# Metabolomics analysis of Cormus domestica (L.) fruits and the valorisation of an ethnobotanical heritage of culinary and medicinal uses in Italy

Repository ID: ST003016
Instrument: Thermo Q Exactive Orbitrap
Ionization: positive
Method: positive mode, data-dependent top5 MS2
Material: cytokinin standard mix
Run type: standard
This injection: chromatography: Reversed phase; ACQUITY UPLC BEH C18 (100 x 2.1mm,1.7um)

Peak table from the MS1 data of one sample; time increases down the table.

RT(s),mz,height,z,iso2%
579,172.0940,1.7e5,-,-
579,182.9815,1.7e5,-,-
579,181.9868,1.7e5,-,-
580,287.1978,1.4e6,-,-
580,275.1979,6.9e5,-,-
580,265.2159,5.5e5,-,-
580,156.9540,2.6e5,-,-
580,122.0598,2.6e5,-,-
580,107.9597,2.1e5,-,-
580,155.1540,1.7e5,-,-
581,98.9594,4.0e5,-,-
581,303.1693,1.1e6,-,-
581,311.2193,2.0e5,-,-
581,253.1778,1.9e5,-,-
582,235.1665,8.2e5,-,-
582,253.1043,2.2e5,-,-
582,271.2628,2.0e5,-,-
582,205.1432,2.0e5,-,-
583,265.1771,1.2e6,-,-
583,425.2868,6.6e5,-,-
583,130.9650,3.9e5,-,-
583,135.9997,2.7e5,-,-
583,267.1200,2.0e5,-,-
584,169.0859,2.6e5,-,-
584,320.2559,2.6e5,-,-
584,239.1486,2.4e5,-,-
584,206.0447,2.2e5,-,-
585,311.1615,1.2e6,-,-
585,207.0015,3.0e5,-,-
585,237.2209,2.5e5,-,-
585,215.1639,2.5e5,-,-
585,227.1750,2.1e5,-,-
585,112.0391,2.0e5,-,-
585,249.1460,1.6e5,-,-
585,139.1115,1.2e6,-,-
585,310.2372,1.1e6,-,-
585,228.2320,1.0e6,-,-
585,121.1010,6.7e5,-,-
585,255.1927,6.4e5,-,-
585,107.0490,4.4e5,-,-
585,94.0650,2.3e5,-,-
585,311.2575,2.0e5,-,-
585,119.9820,1.9e5,-,-
585,262.9159,1.8e5,-,-
585,119.0854,1.8e5,-,-
585,135.1166,1.8e5,-,-
586,349.2345,1.6e6,1,-
586,107.0701,1.0e6,-,-
586,243.1352,7.6e5,-,-
586,245.0504,3.0e5,-,-
586,168.9472,2.3e5,-,-
586,309.2414,2.3e5,-,-
586,278.8930,2.2e5,-,-
586,187.0574,2.1e5,-,-
587,326.3778,1.3e6,-,-
587,224.0559,1.1e6,-,-
587,379.2450,7.8e5,-,-
587,165.0911,3.7e5,-,-
587,236.1128,2.6e5,-,-
588,295.1519,2.0e5,-,-
588,221.1897,1.7e5,-,-
589,185.1534,2.2e5,-,-
589,393.2607,1.3e6,-,-
589,143.0701,9.5e5,-,-
589,161.0805,6.0e5,-,-
589,175.0962,4.8e5,-,-
590,311.1261,1.6e6,-,-
591,401.2869,1.2e6,-,-
591,427.3026,7.2e5,-,-
591,279.2302,4.3e5,-,-
591,192.9795,2.3e5,-,-
591,107.9666,2.0e5,-,-
591,137.1322,1.8e5,-,-
592,395.2765,1.2e6,-,-
592,317.2084,7.5e5,-,-
592,297.2037,7.3e5,-,-
592,347.2189,5.0e5,-,-
592,445.3130,4.9e5,-,-
592,395.2402,2.2e5,-,-
593,226.1587,9.4e5,-,-
594,323.1978,7.8e5,-,-
594,301.2154,4.8e5,-,-
594,345.2032,3.3e5,-,-
594,361.2217,2.2e5,-,-
595,383.2764,1.9e5,-,-
595,172.9707,1.9e5,-,-
596,128.9887,2.1e5,-,-
597,132.1017,2.0e5,-,-
597,157.0017,1.9e5,-,-
597,339.2504,1.9e5,-,-
597,167.0673,1.9e5,-,-
597,129.9593,1.9e5,-,-
598,149.0057,5.2e5,-,-
598,149.0069,5.0e5,-,-
598,149.9717,2.9e5,-,-
598,293.2455,2.3e5,-,-
598,131.0013,2.0e5,-,-
598,94.0650,2.0e5,-,-
598,299.1464,1.8e5,-,-
598,104.9632,1.8e5,-,-
598,315.2292,5.6e5,-,-
598,185.1534,1.6e5,-,-
599,267.1929,3.0e5,-,-
599,278.8929,1.9e5,-,-
599,169.0858,1.8e5,-,-
599,112.0391,1.5e5,-,-
600,591.2710,1.3e6,1,-
601,373.1617,1.4e6,-,-
601,351.2502,1.1e6,1,-
601,249.1827,9.8e5,-,-
601,351.1795,4.5e5,-,-
601,149.0181,4.4e5,-,-
602,319.2241,9.5e5,-,-
602,242.2475,2.2e5,-,-
602,304.9332,1.8e5,-,-
602,283.2241,1.1e6,-,-
602,130.9648,3.8e5,-,-
603,371.2765,3.2e5,-,-
603,169.0862,2.2e5,-,-
603,329.1719,2.2e5,-,-
604,411.2714,5.3e5,-,-
604,178.9746,4.0e5,-,-
604,297.2786,1.6e5,-,-
606,269.2085,7.4e5,-,-
606,367.2815,6.8e5,-,-
606,311.2190,4.6e5,-,-
606,122.0598,2.9e5,-,-
606,285.1669,2.0e5,-,-
606,85.0759,1.9e5,-,-
606,140.9955,1.9e5,-,-
606,211.1297,1.6e5,-,-
607,355.1521,4.3e5,-,-
607,113.0708,1.9e5,-,-
607,321.2397,1.6e6,1,-
607,395.2764,1.4e6,-,-
607,299.2579,3.1e5,-,-
607,409.2557,2.8e5,-,-
607,275.2578,2.3e5,-,-
607,174.9828,2.2e5,-,-
607,315.1774,2.0e5,-,-
607,104.9632,1.9e5,-,-
607,249.1095,1.7e5,-,-
608,149.0183,4.6e5,-,-
608,303.2293,1.8e5,-,-
609,295.1515,2.1e5,-,-
609,241.1042,1.8e5,-,-
610,162.9914,1.3e6,-,-
610,365.1930,7.4e5,-,-
610,106.0403,1.9e5,-,-
611,309.2408,9.1e5,-,-
611,327.2506,6.9e5,-,-
611,149.0061,5.6e5,-,-
611,313.2136,3.7e5,-,-
611,257.1356,1.6e5,-,-
611,235.2053,8.4e5,-,-
611,363.2503,4.7e5,-,-
611,371.1621,4.0e5,-,-
612,135.0802,4.8e5,-,-
612,281.2465,4.4e5,-,-
612,119.0854,4.2e5,-,-
612,407.2767,3.9e5,-,-
612,265.2524,3.0e5,-,-
612,173.1170,2.0e5,-,-
612,113.0231,2.0e5,-,-
612,235.1692,1.9e5,-,-
612,112.0391,1.6e5,-,-
613,307.2604,1.2e6,-,-
613,293.2468,4.8e5,-,-
613,375.2500,3.8e5,-,-
613,285.2785,3.3e5,-,-
613,281.2084,2.7e5,-,-
613,237.2210,2.6e5,-,-
613,284.2856,2.5e5,-,-
613,89.9608,2.1e5,-,-
613,218.9195,1.9e5,-,-
613,157.0018,1.8e5,-,-
613,171.0736,1.7e5,-,-
613,85.0646,1.6e5,-,-
614,152.9504,1.8e5,-,-
614,169.0464,1.8e5,-,-
615,399.1781,4.6e5,-,-
615,130.9644,3.0e5,-,-
615,377.1964,2.3e5,-,-
615,115.0364,1.8e5,-,-
615,106.9635,1.7e5,-,-
615,116.9899,2.9e5,-,-
615,187.0574,2.3e5,-,-
615,227.2002,2.2e5,-,-
615,299.1464,2.1e5,-,-
616,309.2761,3.8e5,-,-
616,150.0084,2.5e5,-,-
616,128.9887,1.8e5,-,-
616,133.0291,1.8e5,-,-
617,343.2839,8.2e5,-,-
617,533.1996,3.6e5,-,-
617,360.3104,2.8e5,-,-
617,295.1515,2.4e5,-,-
617,278.8928,2.3e5,-,-
618,257.1896,1.4e6,-,-
618,336.3105,7.3e5,-,-
618,363.3100,7.2e5,-,-
618,443.2045,5.9e5,-,-
618,151.0962,5.5e5,-,-
618,407.3363,5.5e5,-,-
618,319.2841,3.5e5,-,-
618,317.1145,2.2e5,-,-
619,141.9583,1.2e6,-,-
619,644.4937,7.4e5,1,-
619,141.0901,3.7e5,-,-
619,239.1486,3.7e5,-,-
619,451.3622,3.7e5,-,-
619,242.2475,3.5e5,-,-
619,297.2786,2.9e5,-,-
619,99.0803,2.3e5,-,-
619,600.4675,1.1e6,1,-
619,693.4752,8.6e5,1,-
619,323.2189,7.9e5,-,-
619,737.5018,3.9e5,-,-
619,297.1671,2.3e5,-,-
619,174.9824,1.9e5,-,-
619,177.0911,1.9e5,-,-
619,283.1512,1.8e5,-,-
620,649.4490,1.3e6,1,-
620,380.2456,4.4e5,-,-
620,306.8713,3.2e5,-,-
620,104.9632,2.2e5,-,-
620,88.9525,2.2e5,-,-
620,129.9593,2.2e5,-,-
620,107.9596,1.9e5,-,-
621,329.2447,8.2e5,-,-
621,487.2306,5.9e5,-,-
621,116.9901,4.0e5,-,-
622,161.0594,1.1e6,-,-
622,277.2135,9.3e5,-,-
622,349.2135,4.4e5,-,-
622,356.3155,3.7e5,-,-
622,255.2507,2.7e5,-,-
622,196.0135,2.3e5,-,-
622,167.0673,2.0e5,-,-
623,325.2347,1.2e6,-,-
623,141.9583,1.1e6,-,-
623,531.2567,4.3e5,-,-
623,345.2995,4.2e5,-,-
623,433.1535,3.6e5,-,-
623,327.2891,2.9e5,-,-
623,267.1200,2.4e5,-,-
623,141.0022,2.1e5,-,-
623,133.0023,1.9e5,-,-
623,425.2868,1.4e6,-,-
623,409.2922,2.6e5,-,-
623,108.9259,2.0e5,-,-
624,374.3024,4.1e5,-,-
624,575.2830,3.6e5,-,-
624,165.9875,2.6e5,-,-
624,171.0737,2.3e5,-,-
625,275.2578,1.3e6,-,-
625,162.9914,1.3e6,-,-
625,439.2661,1.2e6,-,-
625,295.2628,1.2e6,-,-
625,351.2293,5.2e5,-,-
625,273.2056,3.2e5,-,-
625,263.2367,3.1e5,-,-
625,249.1094,1.8e5,-,-
626,619.3092,5.0e5,-,-
626,291.2292,2.7e5,-,-
626,187.0574,2.2e5,-,-
626,99.0439,2.1e5,-,-
626,278.9700,2.0e5,-,-
627,335.2214,8.7e5,-,-
627,379.2814,3.6e5,-,-
627,241.0290,2.3e5,-,-
627,259.0937,2.2e5,-,-
627,230.9659,1.9e5,-,-
628,267.2292,9.3e5,-,-
628,360.3104,4.8e5,-,-
628,353.2086,4.7e5,-,-
628,203.1274,2.5e5,-,-
628,274.9058,2.5e5,-,-
628,281.1357,2.3e5,-,-
628,280.2633,1.4e6,-,-
628,106.0403,2.4e5,-,-
628,278.8928,2.3e5,-,-
629,302.2452,1.3e6,-,-
629,149.0064,6.6e5,-,-
629,457.3128,2.9e5,-,-
629,210.0066,2.3e5,-,-
630,707.4910,1.3e6,1,-
630,270.2789,9.8e5,-,-
630,387.2531,8.8e5,-,-
630,751.5171,7.5e5,-,-
630,431.2791,5.5e5,-,-
630,413.2862,4.9e5,-,-
630,409.7679,4.0e5,-,-
630,795.5430,3.0e5,-,-
630,89.0595,2.4e5,-,-
631,151.0962,1.2e6,-,-
631,277.2136,1.2e6,-,-
631,658.5093,1.2e6,1,-
631,141.9584,1.2e6,-,-
631,195.1225,1.1e6,-,-
631,422.3836,9.1e5,-,-
631,421.3519,7.0e5,-,-
631,702.5356,6.7e5,-,-
631,378.3572,6.2e5,-,-
631,465.3781,5.6e5,-,-
631,369.2608,5.5e5,-,-
631,333.2995,4.9e5,-,-
631,746.5619,4.4e5,-,-
631,239.1487,4.4e5,-,-
631,272.9070,4.1e5,-,-
631,406.7887,3.7e5,-,-
631,384.7754,3.5e5,-,-
631,347.2554,2.9e5,-,-
631,130.1224,2.3e5,-,-
631,111.1166,1.9e5,-,-
632,149.0230,1.5e6,-,-
632,381.2972,2.2e5,-,-
632,116.9816,5.0e5,-,-
633,186.1179,1.7e5,-,-
634,149.0229,1.4e6,-,-
634,523.3599,3.8e5,-,-
634,339.1574,3.4e5,-,-
634,371.1621,3.4e5,-,-
634,135.9924,2.9e5,-,-
634,94.0650,2.4e5,-,-
634,265.1408,1.9e5,-,-
635,371.2316,3.3e5,-,-
635,90.0912,1.9e5,-,-
636,149.0061,6.9e5,-,-
636,383.2763,5.6e5,-,-
636,208.9396,3.6e5,-,-
636,274.9057,2.2e5,-,-
636,241.1042,2.0e5,-,-
636,408.9189,2.0e5,-,-
636,405.2031,5.4e5,-,-
636,124.0391,2.8e5,-,-
636,104.1068,2.6e5,-,-
637,339.2503,1.1e6,-,-
638,282.2214,1.5e6,1,-
638,643.5267,2.7e5,-,-
638,130.0861,2.1e5,-,-
638,449.3592,2.0e5,-,-
638,193.1309,1.8e5,-,-
639,162.9914,1.1e6,-,-
639,149.0183,5.1e5,-,-
639,169.0828,2.4e5,-,-
639,85.0759,2.2e5,-,-
640,313.2734,9.7e5,-,-
640,295.2629,8.7e5,-,-
640,537.3756,8.4e5,-,-
640,427.3029,2.6e5,-,-
640,165.9875,2.4e5,-,-
640,281.2453,5.6e5,-,-
640,394.2611,4.6e5,-,-
640,416.2740,3.7e5,-,-
640,367.2451,2.9e5,-,-
640,194.1178,2.6e5,-,-
640,107.9666,2.4e5,-,-
640,140.9956,2.4e5,-,-
641,149.0229,1.6e6,-,-
641,633.4542,1.4e6,-,-
641,628.4989,1.1e6,1,-
641,677.4805,8.9e5,-,-
641,672.5251,6.5e5,-,-
641,721.5064,6.2e5,-,-
641,349.2710,4.2e5,-,-
641,361.2708,3.9e5,-,-
641,716.5511,3.3e5,-,-
642,364.3418,9.4e5,-,-
642,151.0962,7.5e5,-,-
642,149.0062,6.3e5,-,-
642,436.3991,4.6e5,-,-
642,363.2866,3.8e5,-,-
642,435.3677,3.1e5,-,-
642,162.9068,2.6e5,-,-
642,187.0575,2.6e5,-,-
642,88.9526,2.3e5,-,-
642,111.0440,2.0e5,-,-
643,162.9914,1.1e6,-,-
643,143.0698,2.3e5,-,-
643,203.1274,1.9e5,-,-
644,265.1796,1.2e6,-,-
644,161.0958,1.2e6,-,-
644,273.1456,5.8e5,-,-
644,634.4577,5.1e5,-,-
644,177.0911,4.2e5,-,-
644,107.0370,2.9e5,-,-
644,262.9158,2.6e5,-,-
644,265.2523,2.5e5,-,-
644,155.1539,2.0e5,-,-
644,293.2472,7.1e5,-,-
644,451.3025,3.3e5,-,-
644,165.0881,2.0e5,-,-
645,116.9813,5.1e5,-,-
646,172.0941,2.7e5,-,-
646,106.9636,2.5e5,-,-
646,129.9593,2.3e5,-,-
647,363.2503,1.1e6,-,-
647,109.0647,2.5e5,-,-
647,130.9633,2.2e5,-,-
